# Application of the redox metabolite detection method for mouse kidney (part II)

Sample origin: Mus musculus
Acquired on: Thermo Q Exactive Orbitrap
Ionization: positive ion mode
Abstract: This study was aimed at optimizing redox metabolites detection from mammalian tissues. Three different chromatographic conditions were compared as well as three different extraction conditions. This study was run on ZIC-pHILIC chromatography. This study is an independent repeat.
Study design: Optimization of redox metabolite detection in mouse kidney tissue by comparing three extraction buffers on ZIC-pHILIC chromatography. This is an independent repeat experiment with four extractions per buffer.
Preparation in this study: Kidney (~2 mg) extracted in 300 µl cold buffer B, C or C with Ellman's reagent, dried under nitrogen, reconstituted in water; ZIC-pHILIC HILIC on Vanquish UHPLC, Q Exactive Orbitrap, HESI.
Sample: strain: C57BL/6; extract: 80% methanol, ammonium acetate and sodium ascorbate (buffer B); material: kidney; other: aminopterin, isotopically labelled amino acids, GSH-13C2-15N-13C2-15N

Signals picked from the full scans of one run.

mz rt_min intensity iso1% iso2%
309.227 5.59 4.1e4 - -
212.113 5.62 2.4e5 - -
298.114 5.62 1.5e5 - -
261.121 5.62 1.5e5 - -
233.042 5.62 1.0e5 - -
226.118 5.62 8.6e4 - -
160.120 5.62 7.2e4 - -
316.188 5.62 5.6e4 - -
264.170 5.62 3.6e4 - -
321.042 5.64 2.6e5 - -
138.116 5.64 1.1e5 - -
281.086 5.64 7.3e4 - -
493.350 5.64 6.9e4 - -
177.055 5.64 4.5e4 - -
316.086 5.67 1.5e5 - -
250.051 5.67 1.2e5 - -
344.118 5.67 9.4e4 - -
219.170 5.67 8.2e4 - -
158.081 5.67 5.9e4 - -
241.079 5.67 5.7e4 - -
198.113 5.67 5.0e4 - -
421.001 5.67 4.7e4 - -
233.113 5.69 1.2e5 - -
259.103 5.69 1.1e5 - -
200.032 5.69 1.1e5 - -
399.347 5.69 9.4e4 - -
115.964 5.69 8.1e4 - -
139.123 5.69 6.8e4 - -
139.075 5.69 6.4e4 - -
424.363 5.69 4.6e4 - -
159.157 5.69 4.5e4 - -
162.082 5.72 2.2e5 - -
485.149 5.72 1.2e5 - -
154.086 5.72 6.3e4 - -
156.077 5.72 5.8e4 - -
332.005 5.72 5.3e4 - -
85.028 5.74 1.3e5 - -
186.076 5.74 7.6e4 - -
186.160 5.74 7.0e4 - -
166.047 5.74 6.4e4 - -
182.190 5.74 6.3e4 - -
286.212 5.74 6.0e4 - -
149.060 5.74 4.2e4 - -
576.410 5.77 1.1e5 - -
389.090 5.77 1.1e5 - -
362.217 5.77 1.1e5 - -
264.073 5.77 8.7e4 - -
783.572 5.77 7.6e4 - -
260.149 5.77 6.8e4 - -
313.176 5.77 6.4e4 - -
376.060 5.77 5.8e4 - -
222.043 5.79 4.4e5 - -
206.040 5.79 3.9e5 - -
219.097 5.79 3.0e5 - -
131.162 5.79 8.7e4 - -
156.138 5.79 8.1e4 - -
152.071 5.79 7.5e4 - -
106.086 5.79 5.1e4 - -
168.138 5.79 4.5e4 - -
198.124 5.79 3.7e4 - -
427.108 5.82 3.1e5 - -
144.065 5.82 2.2e5 - -
277.103 5.82 2.1e5 - -
205.120 5.82 2.1e5 - -
342.177 5.82 2.0e5 - -
157.122 5.82 9.7e4 - -
319.140 5.82 8.1e4 - -
197.154 5.82 7.7e4 - -
309.049 5.82 6.4e4 - -
220.178 5.82 5.4e4 - -
204.115 5.84 4.2e5 - -
162.069 5.84 3.6e5 - -
204.136 5.84 2.0e5 - -
162.085 5.84 1.8e5 - -
616.176 5.84 1.1e5 - -
162.131 5.84 9.7e4 - -
246.032 5.84 9.2e4 - -
612.183 5.84 4.5e4 - -
373.061 5.87 4.3e5 - -
309.041 5.87 4.1e5 - -
186.112 5.87 3.5e5 - -
452.139 5.87 2.9e5 - -
141.066 5.87 2.5e5 - -
374.063 5.87 1.8e5 - -
291.053 5.87 1.0e5 - -
350.326 5.87 8.6e4 - -
202.119 5.89 4.3e5 - -
137.051 5.89 3.6e5 - -
173.056 5.89 2.7e5 - -
85.028 5.89 2.5e5 - -
418.119 5.89 2.2e5 - -
171.138 5.89 2.2e5 - -
259.092 5.89 2.1e5 - -
325.143 5.89 1.6e5 - -
395.044 5.89 1.5e5 - -
312.167 5.89 1.0e5 - -
203.184 5.89 8.8e4 - -
421.322 5.89 8.0e4 - -
313.052 5.91 4.4e5 - -
118.075 5.91 1.8e5 - -
112.050 5.91 1.6e5 - -
119.035 5.91 1.4e5 - -
113.060 5.91 8.5e4 - -
90.091 5.91 7.7e4 - -
550.217 5.91 6.7e4 - -
270.085 5.94 4.0e5 - -
130.086 5.94 3.8e5 - -
285.082 5.94 9.3e4 - -
100.039 5.94 8.3e4 - -
372.151 5.96 4.4e5 - -
204.131 5.96 3.6e5 - -
357.188 5.96 2.7e5 - -
381.085 5.96 2.5e5 - -
231.097 5.96 2.4e5 - -
205.121 5.96 2.2e5 - -
218.114 5.96 1.8e5 - -
576.127 5.96 1.5e5 - -
400.183 5.96 1.5e5 - -
204.201 5.96 1.5e5 - -
246.108 5.96 1.3e5 - -
392.288 5.96 1.3e5 - -
322.295 5.96 9.0e4 - -
267.134 5.99 1.9e5 - -
118.077 6.01 4.0e5 - -
215.158 6.01 1.3e5 - -
116.053 6.01 1.0e5 - -
91.769 6.01 7.3e4 - -
118.072 6.04 4.2e5 - -
118.098 6.04 3.8e5 - -
321.202 6.04 2.7e5 - -
282.221 6.04 1.3e5 - -
92.110 6.06 2.5e5 - -
292.067 6.06 1.4e5 - -
120.056 6.06 1.3e5 - -
415.043 6.06 1.2e5 - -
257.147 6.09 3.4e5 - -
196.133 6.09 1.0e5 - -
234.145 6.11 2.4e5 - -
172.060 6.11 2.0e5 - -
104.053 6.11 1.6e5 - -
128.107 6.11 1.5e5 - -
102.091 6.11 1.5e5 - -
251.000 6.11 1.3e5 - -
492.405 6.11 1.0e5 - -
191.175 6.11 9.6e4 - -
473.177 6.14 2.3e5 - -
163.075 6.14 2.1e5 - -
330.008 6.14 1.8e5 - -
141.091 6.14 9.1e4 - -
213.160 6.14 8.6e4 - -
209.154 6.16 1.6e5 - -
140.068 6.16 1.4e5 - -
236.113 6.16 1.2e5 - -
192.168 6.16 1.1e5 - -
186.022 6.18 1.9e5 - -
180.110 6.18 1.6e5 - -
325.143 6.18 1.5e5 - -
261.121 6.18 1.4e5 - -
261.242 6.18 1.2e5 - -
392.288 6.18 1.2e5 - -
151.112 6.18 1.1e5 - -
139.123 6.18 8.4e4 - -
234.185 6.18 7.5e4 - -
211.069 6.21 3.1e5 - -
359.145 6.21 2.7e5 - -
387.176 6.21 2.1e5 - -
158.068 6.21 1.9e5 - -
176.139 6.21 1.7e5 - -
227.079 6.21 1.6e5 - -
157.122 6.21 1.1e5 - -
437.346 6.21 7.9e4 - -
171.076 6.21 5.6e4 - -
120.065 6.23 2.6e5 - -
218.139 6.23 2.1e5 - -
204.033 6.23 2.0e5 - -
155.069 6.23 2.0e5 - -
192.050 6.23 1.3e5 - -
340.394 6.23 1.1e5 - -
416.374 6.23 9.2e4 - -
448.291 6.23 9.2e4 - -
406.209 6.23 8.4e4 - -
273.253 6.23 7.4e4 - -
229.235 6.23 6.8e4 - -
148.060 6.23 6.4e4 - -
215.164 6.23 5.9e4 - -
243.053 6.26 1.7e5 - -
443.017 6.26 1.2e5 - -
204.050 6.26 1.1e5 - -
322.295 6.26 9.8e4 - -
149.117 6.26 8.2e4 - -
125.096 6.26 8.1e4 - -
786.600 6.26 7.9e4 - -
867.190 6.26 7.8e4 - -
109.063 6.26 7.4e4 - -
166.098 6.26 6.8e4 - -
403.305 6.26 6.5e4 - -
73.065 6.26 6.4e4 - -
102.055 6.28 1.9e5 - -
211.021 6.28 9.7e4 - -
178.035 6.28 7.2e4 - -
